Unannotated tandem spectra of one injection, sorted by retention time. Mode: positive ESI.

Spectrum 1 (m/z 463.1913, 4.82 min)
463.192, 1.000
347.119, 0.094
347.067, 0.092
233.160, 0.051
243.085, 0.047
446.263, 0.047
223.075, 0.046
248.201, 0.044
303.023, 0.043
281.264, 0.041
294.147, 0.041
461.292, 0.041
225.150, 0.039
348.108, 0.038
177.090, 0.038
261.114, 0.037
212.123, 0.036
365.136, 0.036
371.304, 0.036
211.085, 0.035
307.198, 0.035
345.141, 0.034

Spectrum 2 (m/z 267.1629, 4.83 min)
155.048, 1.000
211.108, 0.855
95.086, 0.347
243.115, 0.312
82.993, 0.306
249.192, 0.283
115.004, 0.266
196.066, 0.266
212.113, 0.260
231.033, 0.260
207.138, 0.231
249.125, 0.191
175.930, 0.179
211.947, 0.145
112.101, 0.104
265.216, 0.098
265.193, 0.092

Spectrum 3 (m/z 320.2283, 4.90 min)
263.147, 1.000
154.119, 0.875
149.060, 0.800
155.109, 0.712
105.039, 0.662
91.050, 0.625
161.077, 0.612
285.197, 0.587
168.068, 0.563
188.025, 0.550
259.218, 0.525
175.115, 0.512
216.117, 0.512
288.156, 0.500
208.993, 0.462
277.114, 0.462
227.110, 0.450
261.117, 0.437
190.107, 0.387
293.219, 0.350
225.137, 0.337
287.065, 0.312

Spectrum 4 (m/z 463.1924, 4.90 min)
461.242, 1.000
233.080, 0.892
140.115, 0.712
163.117, 0.703
143.087, 0.694
196.993, 0.667
123.038, 0.649
149.062, 0.630
243.091, 0.621
171.059, 0.568
207.098, 0.559
137.050, 0.531
163.061, 0.531
240.152, 0.513
273.174, 0.486
167.108, 0.460
261.094, 0.460
179.009, 0.450
348.207, 0.450
320.211, 0.441
279.148, 0.432
307.132, 0.423

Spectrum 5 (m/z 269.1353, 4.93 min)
269.132, 1.000
177.130, 0.200
163.073, 0.113
153.077, 0.091
251.195, 0.087
115.072, 0.083
149.058, 0.081
183.098, 0.078
135.021, 0.077
159.120, 0.075
164.076, 0.070
197.230, 0.065
234.194, 0.065
215.126, 0.064
87.040, 0.057
221.073, 0.055
161.101, 0.052
199.105, 0.049
267.192, 0.042
182.120, 0.034

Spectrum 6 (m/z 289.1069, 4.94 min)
289.106, 1.000
205.112, 0.149
273.147, 0.125
125.133, 0.121
169.109, 0.115
219.046, 0.062
231.097, 0.060
287.129, 0.060
268.884, 0.050
287.164, 0.046
203.116, 0.036
271.713, 0.036
105.009, 0.032
239.064, 0.022

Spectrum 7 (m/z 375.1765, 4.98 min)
149.065, 1.000
286.151, 0.580
163.074, 0.540
218.052, 0.413
163.023, 0.387
340.241, 0.367
208.110, 0.347
320.192, 0.340
149.103, 0.333
149.025, 0.313
263.155, 0.307
105.019, 0.293
251.135, 0.293
216.156, 0.287
83.080, 0.280
326.127, 0.280
335.078, 0.280
211.091, 0.267
357.090, 0.267
373.346, 0.260
195.118, 0.253
373.170, 0.253

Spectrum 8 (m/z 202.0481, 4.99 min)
183.141, 1.000
149.101, 0.757
156.139, 0.371

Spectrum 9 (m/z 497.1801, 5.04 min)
261.109, 1.000
149.060, 0.269
337.108, 0.227
251.140, 0.214
233.080, 0.212
151.036, 0.199
261.019, 0.170
303.042, 0.170
373.165, 0.170
442.379, 0.157
215.103, 0.145
481.336, 0.145
443.272, 0.140
277.203, 0.132
381.097, 0.132
133.099, 0.130
137.063, 0.127
349.110, 0.127
264.124, 0.122
341.142, 0.122
207.166, 0.120
463.369, 0.120

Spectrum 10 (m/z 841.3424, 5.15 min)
841.348, 1.000
721.295, 0.233
781.348, 0.199
601.267, 0.128
781.294, 0.117
279.171, 0.086
339.193, 0.086
722.308, 0.078
661.292, 0.070
325.174, 0.065
199.101, 0.063
210.141, 0.060
337.094, 0.052
465.148, 0.050
195.115, 0.050
179.078, 0.048
782.291, 0.047
154.080, 0.046
662.287, 0.045
313.186, 0.044
169.098, 0.043
601.133, 0.042

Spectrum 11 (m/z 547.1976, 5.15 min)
337.105, 1.000
338.109, 0.193
233.075, 0.120
545.337, 0.093
183.098, 0.053
335.220, 0.047
234.063, 0.044
431.261, 0.043
143.098, 0.042
339.094, 0.041
233.044, 0.038
321.935, 0.036
527.404, 0.036
293.169, 0.034
449.284, 0.034
527.220, 0.034
261.105, 0.033
337.008, 0.033
249.149, 0.032
361.208, 0.032
246.078, 0.031
350.203, 0.030

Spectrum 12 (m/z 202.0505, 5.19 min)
202.050, 1.000
162.002, 0.093
127.034, 0.054

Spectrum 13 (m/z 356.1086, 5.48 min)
149.061, 1.000
105.034, 0.612
311.084, 0.350
197.016, 0.275
285.066, 0.135
339.266, 0.123
93.074, 0.109
149.014, 0.107
266.952, 0.100
155.112, 0.096
268.072, 0.095
318.160, 0.093
337.255, 0.085
118.065, 0.082
177.119, 0.079
197.126, 0.077
178.999, 0.076
191.063, 0.073
207.090, 0.072
210.158, 0.072
161.995, 0.070
215.009, 0.069

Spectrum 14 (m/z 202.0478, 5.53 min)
202.050, 1.000
87.036, 0.203
182.954, 0.203
98.851, 0.068
109.987, 0.056
186.158, 0.053

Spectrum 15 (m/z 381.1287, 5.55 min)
381.129, 1.000
379.131, 0.423
226.952, 0.255
379.159, 0.251
133.104, 0.240
291.215, 0.232
227.053, 0.206
158.995, 0.202
344.237, 0.202
363.150, 0.202
275.171, 0.198
209.154, 0.191
290.080, 0.191
149.096, 0.187
163.113, 0.180
120.082, 0.176
262.214, 0.172
172.099, 0.165
335.194, 0.165
359.136, 0.157
345.199, 0.105
363.204, 0.094

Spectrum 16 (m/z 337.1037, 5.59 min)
337.104, 1.000
337.234, 0.021
336.232, 0.007
336.940, 0.005

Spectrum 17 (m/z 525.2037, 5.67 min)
525.207, 1.000
253.143, 0.149
305.093, 0.096
409.126, 0.096
261.101, 0.093
189.025, 0.078
117.011, 0.077
306.104, 0.077
149.054, 0.075
286.066, 0.070
409.055, 0.070
410.074, 0.067
403.173, 0.065
489.354, 0.062
262.117, 0.059
305.116, 0.059
95.070, 0.058
107.081, 0.057
172.113, 0.054
401.104, 0.052
105.031, 0.051
253.076, 0.051

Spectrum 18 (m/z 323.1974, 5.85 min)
267.131, 1.000
155.015, 0.459
136.999, 0.439
105.036, 0.285
211.014, 0.231
85.066, 0.221
321.209, 0.192
223.833, 0.183
141.098, 0.176
212.014, 0.176
138.000, 0.170
163.048, 0.167
249.121, 0.163
135.126, 0.147
106.032, 0.141
193.034, 0.141
211.078, 0.135
136.929, 0.131
268.119, 0.128
105.014, 0.115
209.113, 0.115
193.063, 0.090

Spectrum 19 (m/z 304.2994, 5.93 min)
201.101, 1.000
259.163, 0.880
210.161, 0.706
212.253, 0.685
182.111, 0.641
105.026, 0.630
91.054, 0.565
109.104, 0.554
132.077, 0.554
147.118, 0.543
233.071, 0.457
174.147, 0.435
123.027, 0.424
283.123, 0.424
234.973, 0.207

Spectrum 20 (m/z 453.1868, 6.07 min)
453.193, 1.000
283.174, 0.131
136.082, 0.119
437.338, 0.119
265.218, 0.118
437.238, 0.109
285.055, 0.089
286.308, 0.083
164.090, 0.082
163.038, 0.079
369.189, 0.077
317.206, 0.072
384.096, 0.071
439.322, 0.071
359.231, 0.069
155.102, 0.068
281.233, 0.068
282.211, 0.068
333.151, 0.068
133.087, 0.066
425.186, 0.066
105.071, 0.065

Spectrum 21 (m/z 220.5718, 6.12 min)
163.073, 1.000
105.033, 0.416
197.008, 0.180
219.008, 0.122
104.993, 0.096
215.016, 0.086
163.015, 0.082
87.106, 0.037

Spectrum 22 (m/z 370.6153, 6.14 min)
163.074, 1.000
105.033, 0.616
164.077, 0.136
311.051, 0.105
368.141, 0.104
164.048, 0.075
95.041, 0.073
125.097, 0.070
319.296, 0.068
131.010, 0.065
287.135, 0.064
356.876, 0.064
228.004, 0.063
357.035, 0.059
358.016, 0.057
329.051, 0.056
338.971, 0.054
163.815, 0.053
181.050, 0.053
243.085, 0.053
81.069, 0.052
253.012, 0.052

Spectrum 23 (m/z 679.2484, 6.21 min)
365.134, 1.000
337.103, 0.338
366.139, 0.229
338.108, 0.108
291.233, 0.067
337.199, 0.062
133.083, 0.061
309.181, 0.056
177.113, 0.049
247.209, 0.047
165.094, 0.040
127.145, 0.039
367.142, 0.039
89.062, 0.038
451.228, 0.036
495.258, 0.030

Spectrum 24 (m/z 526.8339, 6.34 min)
133.086, 1.000
89.059, 0.753
121.068, 0.720
177.113, 0.631
291.232, 0.434
165.091, 0.428
132.077, 0.405
175.097, 0.395
233.078, 0.395
507.389, 0.391
107.089, 0.339
509.340, 0.316
247.170, 0.306
335.253, 0.303
85.104, 0.293
168.113, 0.290
524.414, 0.290
209.105, 0.266
265.148, 0.257
451.216, 0.253
525.178, 0.253
247.135, 0.247

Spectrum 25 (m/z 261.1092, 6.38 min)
159.114, 1.000
232.208, 0.536
164.903, 0.339
138.088, 0.322
182.214, 0.322

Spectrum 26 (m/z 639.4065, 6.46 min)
639.406, 1.000
221.142, 0.125
177.112, 0.105
338.059, 0.091
121.067, 0.081
636.451, 0.080
637.370, 0.061
163.076, 0.060
291.224, 0.060
133.087, 0.058
397.241, 0.057
219.130, 0.056
385.193, 0.056
341.135, 0.056
459.227, 0.053
442.273, 0.052
127.143, 0.050
311.187, 0.049
103.036, 0.048
123.045, 0.048
175.059, 0.048
261.217, 0.048

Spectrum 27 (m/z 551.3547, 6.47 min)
551.352, 1.000
133.081, 0.123
177.110, 0.094
337.103, 0.093
371.234, 0.067
549.379, 0.064
371.181, 0.058
127.154, 0.047
381.253, 0.042
465.255, 0.040
155.098, 0.039
470.164, 0.039
199.082, 0.037
403.209, 0.037
474.118, 0.037
283.171, 0.036
93.069, 0.036
193.075, 0.036
175.103, 0.035
195.111, 0.035
173.073, 0.033
215.090, 0.033

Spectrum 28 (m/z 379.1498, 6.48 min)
379.146, 1.000
362.275, 0.180
160.103, 0.156
105.024, 0.112
371.222, 0.110
126.122, 0.108
359.298, 0.102
99.080, 0.100
319.219, 0.100
361.266, 0.098
195.172, 0.096
235.245, 0.094
331.227, 0.094
377.303, 0.094
216.186, 0.092
377.219, 0.090
343.315, 0.088
360.254, 0.082
319.084, 0.080
363.310, 0.078
125.097, 0.070
226.137, 0.070

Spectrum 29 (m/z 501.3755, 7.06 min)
501.376, 1.000
499.364, 0.263
498.373, 0.120
442.286, 0.050
261.083, 0.049
131.084, 0.045
233.119, 0.043
365.137, 0.040
175.115, 0.039
393.299, 0.039
499.280, 0.038
342.268, 0.035
407.191, 0.034
245.159, 0.033
398.226, 0.033
457.298, 0.033
499.192, 0.033
233.061, 0.032
262.107, 0.032
279.188, 0.032
365.225, 0.031
163.081, 0.030

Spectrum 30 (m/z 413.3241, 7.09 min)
413.320, 1.000
411.349, 0.169
411.274, 0.042
95.004, 0.036
177.167, 0.034
126.100, 0.030
331.324, 0.029
344.298, 0.028
205.097, 0.028
276.275, 0.026
229.160, 0.025
211.199, 0.025
161.138, 0.023
230.170, 0.023
163.067, 0.022
239.161, 0.022
395.336, 0.022
396.374, 0.021
242.207, 0.020
176.110, 0.018
393.243, 0.018
226.114, 0.017

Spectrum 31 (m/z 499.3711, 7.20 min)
499.366, 1.000
497.360, 0.659
497.323, 0.465
261.091, 0.178
226.229, 0.172
217.195, 0.169
411.328, 0.169
149.063, 0.161
434.168, 0.150
328.983, 0.148
297.242, 0.142
483.380, 0.134
262.113, 0.131
379.272, 0.131
221.124, 0.128
456.320, 0.128
496.307, 0.126
227.068, 0.123
133.067, 0.120
89.058, 0.117
207.087, 0.117
286.272, 0.115

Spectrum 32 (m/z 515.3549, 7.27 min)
515.354, 1.000
513.359, 0.267
337.165, 0.164
239.125, 0.069
137.094, 0.068
303.161, 0.068
373.254, 0.067
366.176, 0.066
371.271, 0.065
512.357, 0.063
273.176, 0.062
398.256, 0.060
340.301, 0.059
307.155, 0.057
359.240, 0.057
397.259, 0.057
309.088, 0.056
455.302, 0.056
365.153, 0.055
165.058, 0.052
207.012, 0.052
207.090, 0.052

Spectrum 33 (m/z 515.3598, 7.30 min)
515.358, 1.000
513.354, 0.403
397.278, 0.140
455.315, 0.107
441.247, 0.104
380.178, 0.101
512.425, 0.094
397.222, 0.090
398.204, 0.090
512.271, 0.090
263.131, 0.087
203.098, 0.081
512.496, 0.081
512.326, 0.080
456.298, 0.078
373.270, 0.077
385.155, 0.076
101.059, 0.074
167.107, 0.074
225.125, 0.073
256.268, 0.073
211.145, 0.071

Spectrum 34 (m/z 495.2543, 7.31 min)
495.257, 1.000
439.191, 0.118
283.169, 0.100
479.397, 0.070
307.091, 0.055
101.060, 0.054
168.109, 0.054
493.280, 0.054
411.327, 0.047
383.130, 0.047
441.210, 0.043
105.028, 0.041
155.110, 0.035
168.146, 0.033
181.129, 0.032
439.129, 0.032
143.107, 0.032
285.216, 0.032
185.199, 0.031
362.174, 0.031
121.101, 0.030
365.209, 0.030

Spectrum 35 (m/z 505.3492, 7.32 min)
505.350, 1.000
502.380, 0.283
503.348, 0.187
261.109, 0.172
489.361, 0.117
109.103, 0.104
93.064, 0.095
503.293, 0.095
161.092, 0.086
211.120, 0.085
311.152, 0.085
167.142, 0.082
427.305, 0.082
99.038, 0.077
240.236, 0.077
274.176, 0.077
332.210, 0.072
209.083, 0.069
101.059, 0.068
419.245, 0.068
175.112, 0.066
435.197, 0.066

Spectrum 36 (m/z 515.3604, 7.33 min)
513.365, 1.000
397.269, 0.269
225.040, 0.187
371.257, 0.187
337.163, 0.173
306.230, 0.142
209.986, 0.140
249.113, 0.140
173.077, 0.132
429.274, 0.132
170.120, 0.130
284.194, 0.130
338.191, 0.130
390.275, 0.128
385.226, 0.123
144.096, 0.119
137.134, 0.117
203.122, 0.113
167.107, 0.111
327.136, 0.111
343.223, 0.109
277.176, 0.107

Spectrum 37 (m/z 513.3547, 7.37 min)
513.356, 1.000
511.348, 0.499
277.132, 0.337
437.334, 0.244
456.316, 0.213
496.316, 0.210
281.085, 0.198
211.139, 0.193
331.218, 0.190
249.120, 0.184
175.107, 0.176
214.164, 0.176
141.090, 0.170
133.097, 0.167
184.136, 0.161
494.339, 0.161
137.095, 0.159
217.180, 0.159
399.200, 0.159
179.076, 0.147
439.329, 0.147
399.289, 0.145

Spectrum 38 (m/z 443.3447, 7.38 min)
441.311, 1.000
441.364, 0.939
409.353, 0.913
227.176, 0.759
441.252, 0.750
389.168, 0.715
427.361, 0.715
233.082, 0.681
175.154, 0.664
425.347, 0.664
189.158, 0.629
187.156, 0.621
107.071, 0.577
147.111, 0.577
417.365, 0.577
243.108, 0.560
155.144, 0.543
328.230, 0.543
273.254, 0.534
245.226, 0.526
171.103, 0.491
238.142, 0.491

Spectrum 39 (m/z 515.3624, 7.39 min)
515.367, 1.000
513.353, 0.581
513.293, 0.221
411.284, 0.196
261.118, 0.170
173.135, 0.123
397.272, 0.122
129.095, 0.117
279.104, 0.112
355.165, 0.111
133.023, 0.107
363.246, 0.103
162.137, 0.092
372.232, 0.092
295.101, 0.090
497.387, 0.090
99.116, 0.087
419.227, 0.084
108.999, 0.083
179.031, 0.083
145.109, 0.081
507.271, 0.081

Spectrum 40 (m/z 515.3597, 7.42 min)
515.367, 1.000
513.348, 0.739
261.116, 0.291
235.102, 0.274
337.157, 0.267
347.221, 0.238
513.260, 0.231
398.292, 0.228
171.055, 0.224
227.130, 0.214
397.286, 0.214
303.164, 0.211
403.261, 0.211
471.310, 0.211
193.130, 0.208
329.163, 0.205
512.253, 0.205
125.096, 0.191
411.241, 0.191
233.104, 0.178
281.104, 0.175
512.348, 0.175

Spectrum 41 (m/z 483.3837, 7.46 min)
481.278, 1.000
481.190, 0.115
481.369, 0.108
481.407, 0.081
481.143, 0.069
307.232, 0.052
467.351, 0.049
363.195, 0.047
161.130, 0.045
464.401, 0.040
185.068, 0.039
99.080, 0.038
425.210, 0.038
264.268, 0.038
241.971, 0.036
411.360, 0.036
326.312, 0.035
159.125, 0.035
243.045, 0.035
467.291, 0.034
481.036, 0.033
133.062, 0.031

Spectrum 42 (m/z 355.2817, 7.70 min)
331.304, 1.000
353.276, 0.506
153.137, 0.500
207.142, 0.378
95.086, 0.355
139.139, 0.333
313.293, 0.322
197.085, 0.306
236.247, 0.306
219.174, 0.289
222.028, 0.233
350.326, 0.217
331.265, 0.206
332.308, 0.194
333.311, 0.178
337.230, 0.178
99.043, 0.122
225.252, 0.089
309.303, 0.078
281.208, 0.072

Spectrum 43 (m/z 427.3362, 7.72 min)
427.336, 1.000
95.086, 0.065
410.356, 0.056
425.271, 0.053
394.358, 0.051
125.094, 0.050
111.060, 0.048
217.191, 0.048
191.178, 0.047
407.350, 0.047
411.360, 0.047
201.121, 0.046
83.063, 0.044
177.163, 0.044
253.194, 0.042
147.108, 0.041
191.107, 0.041
339.226, 0.041
207.176, 0.039
315.267, 0.039
121.070, 0.038
189.164, 0.038

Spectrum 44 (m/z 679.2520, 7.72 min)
365.133, 1.000
337.104, 0.559
366.136, 0.219
338.113, 0.179
338.089, 0.111
366.071, 0.070
337.038, 0.059
367.151, 0.057
133.086, 0.054
677.425, 0.051
250.748, 0.050
256.094, 0.049
330.248, 0.047
670.849, 0.046
445.279, 0.044
613.258, 0.043
658.361, 0.043
151.149, 0.043
117.068, 0.041
341.115, 0.040
618.245, 0.039
293.211, 0.038

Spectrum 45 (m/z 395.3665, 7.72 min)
173.131, 1.000
145.105, 0.921
201.158, 0.818
215.161, 0.818
201.138, 0.784
119.092, 0.761
215.110, 0.750
123.120, 0.739
125.125, 0.705
215.175, 0.705
281.260, 0.693
248.245, 0.648
334.350, 0.625
242.182, 0.614
199.154, 0.591
332.301, 0.591
195.097, 0.580
380.263, 0.580
393.356, 0.557
135.119, 0.545
159.120, 0.512
254.246, 0.500

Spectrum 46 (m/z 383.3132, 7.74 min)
383.310, 1.000
338.340, 0.353
95.093, 0.199
99.004, 0.165
97.060, 0.152
161.139, 0.152
359.171, 0.148
127.070, 0.141
110.097, 0.137
149.138, 0.137
265.144, 0.116
191.166, 0.113
127.112, 0.109
137.099, 0.109
218.154, 0.109
250.040, 0.109
219.204, 0.107
366.364, 0.107
263.248, 0.103
221.135, 0.101
239.186, 0.099
338.306, 0.099

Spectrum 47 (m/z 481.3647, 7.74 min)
481.363, 1.000
461.348, 0.183
189.112, 0.132
329.238, 0.125
479.334, 0.125
479.299, 0.108
197.100, 0.102
175.130, 0.101
83.088, 0.087
206.128, 0.081
196.138, 0.079
127.108, 0.078
185.132, 0.078
443.329, 0.077
149.133, 0.075
194.118, 0.072
280.203, 0.071
177.113, 0.070
275.064, 0.070
406.372, 0.070
227.128, 0.068
401.326, 0.068

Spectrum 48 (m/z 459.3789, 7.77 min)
309.278, 1.000
425.373, 0.528
457.352, 0.347
135.116, 0.318
217.192, 0.308
149.127, 0.293
161.132, 0.257
221.177, 0.254
227.177, 0.242
441.364, 0.240
425.332, 0.225
183.149, 0.186
97.062, 0.181
153.120, 0.181
247.205, 0.176
257.203, 0.169
181.166, 0.166
121.099, 0.159
443.400, 0.156
151.143, 0.154
165.132, 0.154
311.297, 0.154

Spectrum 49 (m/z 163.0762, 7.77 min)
105.034, 1.000
135.031, 0.437
121.103, 0.370

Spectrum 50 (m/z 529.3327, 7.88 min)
251.055, 1.000
381.186, 0.767
269.075, 0.704
325.120, 0.417
227.126, 0.369
326.132, 0.271
325.078, 0.252
520.341, 0.237
279.116, 0.227
266.150, 0.224
397.184, 0.221
216.142, 0.218
353.206, 0.218
509.354, 0.208
281.200, 0.205
269.025, 0.202
271.163, 0.202
399.205, 0.199
455.267, 0.199
153.083, 0.189
527.289, 0.183
266.177, 0.177

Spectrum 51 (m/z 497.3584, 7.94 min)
497.361, 1.000
495.357, 0.402
381.276, 0.287
413.305, 0.283
184.077, 0.198
439.317, 0.187
339.292, 0.164
231.209, 0.159
399.284, 0.156
355.248, 0.138
438.290, 0.138
217.099, 0.135
259.174, 0.124
309.173, 0.121
317.194, 0.119
381.218, 0.117
260.157, 0.110
382.267, 0.110
188.119, 0.107
239.166, 0.105
193.195, 0.100
318.172, 0.100

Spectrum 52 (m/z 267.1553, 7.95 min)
267.153, 1.000
249.135, 0.155
251.154, 0.139
152.886, 0.057
226.743, 0.057
237.873, 0.057
111.131, 0.038

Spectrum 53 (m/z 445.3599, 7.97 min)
445.363, 1.000
443.335, 0.311
427.366, 0.186
409.343, 0.102
171.114, 0.102
409.315, 0.093
443.391, 0.090
201.166, 0.081
329.249, 0.081
237.172, 0.080
428.355, 0.076
163.136, 0.072
287.201, 0.069
273.181, 0.057
133.101, 0.056
187.117, 0.056
275.243, 0.055
191.106, 0.053
165.164, 0.051
179.109, 0.051
101.101, 0.050
91.058, 0.049

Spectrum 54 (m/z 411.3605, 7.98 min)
411.366, 1.000
393.356, 0.594
159.113, 0.436
157.098, 0.265
395.371, 0.235
111.040, 0.218
223.197, 0.211
123.121, 0.208
197.128, 0.205
151.149, 0.198
295.248, 0.195
187.145, 0.181
389.119, 0.181
153.077, 0.178
275.275, 0.174
409.276, 0.174
215.174, 0.171
109.101, 0.168
145.089, 0.168
394.359, 0.168
201.086, 0.164
260.109, 0.158

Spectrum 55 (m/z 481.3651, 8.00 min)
481.360, 1.000
479.357, 0.178
179.105, 0.107
479.272, 0.099
173.124, 0.094
205.199, 0.084
179.145, 0.074
443.347, 0.066
197.103, 0.063
244.153, 0.062
95.088, 0.060
381.263, 0.053
407.134, 0.053
443.372, 0.052
217.159, 0.051
377.200, 0.051
227.189, 0.049
186.143, 0.048
151.145, 0.047
465.350, 0.044
275.203, 0.042
385.187, 0.042

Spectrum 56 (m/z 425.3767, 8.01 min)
423.348, 1.000
180.988, 0.573
217.198, 0.447
405.355, 0.397
97.100, 0.359
423.265, 0.328
367.147, 0.324
109.097, 0.286
149.115, 0.260
406.363, 0.252
251.172, 0.248
245.220, 0.237
243.214, 0.233
407.355, 0.221
315.261, 0.214
147.118, 0.206
336.270, 0.206
167.144, 0.202
231.176, 0.202
177.170, 0.198
197.138, 0.195
204.181, 0.195

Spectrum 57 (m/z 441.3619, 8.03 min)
425.335, 1.000
423.327, 0.981
192.184, 0.769
165.093, 0.750
410.285, 0.731
426.320, 0.731
407.375, 0.702
107.071, 0.692
149.141, 0.682
258.205, 0.682
124.111, 0.673
95.092, 0.663
267.181, 0.654
267.271, 0.654
413.380, 0.644
439.328, 0.615
211.187, 0.606
217.179, 0.596
259.218, 0.586
175.150, 0.577
182.064, 0.548
382.314, 0.548

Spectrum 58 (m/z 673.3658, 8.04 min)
673.367, 1.000
407.204, 0.279
671.494, 0.141
617.315, 0.129
408.202, 0.082
671.457, 0.082
408.394, 0.074
657.498, 0.073
543.228, 0.070
117.090, 0.069
157.122, 0.058
417.308, 0.055
509.278, 0.055
324.151, 0.054
487.118, 0.053
492.302, 0.053
653.472, 0.053
407.034, 0.052
197.163, 0.051
617.243, 0.051
657.366, 0.051
471.305, 0.049

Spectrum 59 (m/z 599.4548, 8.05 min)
599.451, 1.000
597.378, 0.414
597.422, 0.198
596.457, 0.175
596.346, 0.157
365.145, 0.151
257.221, 0.144
300.294, 0.144
453.197, 0.139
276.125, 0.135
189.108, 0.128
265.154, 0.126
81.070, 0.121
179.960, 0.121
133.086, 0.117
125.090, 0.115
281.121, 0.115
421.352, 0.115
273.244, 0.112
267.055, 0.108
382.353, 0.106
222.998, 0.101

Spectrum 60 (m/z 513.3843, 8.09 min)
511.388, 1.000
189.169, 0.607
263.202, 0.519
203.131, 0.393
217.198, 0.389
453.389, 0.385
231.115, 0.343
510.364, 0.326
191.186, 0.280
203.178, 0.276
317.193, 0.268
97.097, 0.259
338.201, 0.255
511.466, 0.255
227.125, 0.247
231.209, 0.243
453.332, 0.239
237.177, 0.234
493.434, 0.234
305.211, 0.230
365.282, 0.230
195.169, 0.222

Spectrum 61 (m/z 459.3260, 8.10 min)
459.320, 1.000
201.165, 0.095
163.159, 0.066
457.337, 0.065
183.140, 0.061
95.086, 0.059
441.373, 0.058
221.223, 0.056
175.146, 0.051
442.365, 0.048
193.129, 0.046
169.097, 0.044
128.113, 0.042
317.246, 0.042
135.114, 0.041
193.047, 0.041
233.185, 0.041
285.207, 0.039
452.461, 0.038
83.082, 0.035
275.282, 0.034
142.098, 0.033

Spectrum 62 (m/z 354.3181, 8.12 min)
331.300, 1.000
165.099, 0.404
352.310, 0.377
147.079, 0.364
187.157, 0.364
212.136, 0.351
185.085, 0.338
215.182, 0.324
349.313, 0.285
169.159, 0.271
313.291, 0.271
265.260, 0.265
314.256, 0.252
294.204, 0.238
87.029, 0.219
331.203, 0.179
205.047, 0.166
340.872, 0.126

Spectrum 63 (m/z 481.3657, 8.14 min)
481.364, 1.000
479.345, 0.160
95.092, 0.081
386.331, 0.081
478.354, 0.069
367.114, 0.065
301.278, 0.061
179.114, 0.060
303.143, 0.060
189.160, 0.059
465.351, 0.059
303.230, 0.055
478.309, 0.055
423.326, 0.053
245.229, 0.048
276.263, 0.048
441.205, 0.045
441.358, 0.045
479.233, 0.045
425.329, 0.043
450.098, 0.041
405.358, 0.039

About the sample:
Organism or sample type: Homo sapiens
MS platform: maXis
Method: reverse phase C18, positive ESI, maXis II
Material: skin swab
Extract: 80% methanol
Treatment: decomposition of donor body outdoors
Clinical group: deceased
Study: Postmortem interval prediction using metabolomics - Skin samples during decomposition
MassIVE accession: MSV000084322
